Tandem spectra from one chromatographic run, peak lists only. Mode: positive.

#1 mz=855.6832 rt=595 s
855.6722|100; 226.9550|51; 212.0051|39; 255.2306|35; 226.9855|34; 718.1761|34; 256.2359|33; 406.2750|32; 301.1443|32; 674.8188|31; 653.7352|31; 556.8824|30; 852.6006|29; 90.9744|29; 252.8731|29; 620.3707|29; 730.7397|29; 311.9408|27; 462.6793|27; 284.9133|26; 384.7497|26; 430.9163|26; 574.6709|25; 255.2687|24; 310.8358|24; 430.8214|24; 317.8674|23; 294.9324|23; 333.8281|23; 479.0191|22; 310.8848|22; 320.8658|22; 447.8170|22; 498.9100|22; 526.7607|22; 530.9117|22

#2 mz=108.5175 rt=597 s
98.0133|100; 88.0223|23; 97.0077|22; 89.9640|18; 97.0256|14; 105.0104|13; 97.0609|12; 87.0035|12; 95.0308|11; 106.0167|10; 97.8951|10; 89.0065|10; 89.0505|9; 98.9601|8; 98.9225|6

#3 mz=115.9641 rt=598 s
115.9619|100; 104.0024|44; 97.9954|38; 104.8862|4

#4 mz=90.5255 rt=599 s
88.0232|100; 79.0165|39; 87.1045|7; 89.0017|5

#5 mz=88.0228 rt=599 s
88.0237|100; 74.9379|52; 79.0181|48

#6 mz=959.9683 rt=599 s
959.9603|100; 230.0112|22; 785.1484|18; 192.8972|18; 751.8526|17; 956.7578|17; 703.5883|17; 288.9639|16; 814.0131|15; 104.9350|14; 760.5228|14; 285.9742|14; 789.9518|13; 263.9225|12; 958.0200|12; 245.9470|12; 903.9006|11; 601.6869|10; 811.6609|10; 855.6013|10; 945.3424|10; 949.5646|10; 483.6983|10; 304.9020|9; 598.6138|9; 691.1046|9; 752.5287|9; 926.8764|9; 751.9889|9; 937.4009|9; 947.2198|7; 360.9222|7; 812.5050|4

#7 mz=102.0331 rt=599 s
88.0227|100; 97.0281|59; 79.0174|36; 84.9597|26; 100.0328|11; 91.8600|10; 91.0255|10; 92.0392|8; 88.0552|5; 96.8866|3

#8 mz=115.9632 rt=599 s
115.9628|100; 106.0150|91; 94.0102|68; 114.0229|62; 74.9396|61; 110.9573|51; 97.9894|46; 98.9600|43; 88.9679|18

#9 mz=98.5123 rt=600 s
87.0041|100; 96.0087|72; 97.0103|25; 77.9986|16; 88.0022|13; 79.8784|9; 79.0170|8; 88.0208|8; 89.0261|7; 78.9590|7

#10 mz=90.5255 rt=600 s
88.0230|100; 88.0061|18; 79.0171|15; 87.0026|15; 81.0125|13; 78.9978|11

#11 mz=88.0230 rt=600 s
86.0094|100; 88.0222|63; 77.9984|58

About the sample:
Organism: Homo sapiens
MS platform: maXis
Clinical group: healthy
Material: skin swab, Foot
Time: week 8.5
Treatment: personal products resumed
Method: C18 positive ESI, maXis Q-TOF
Data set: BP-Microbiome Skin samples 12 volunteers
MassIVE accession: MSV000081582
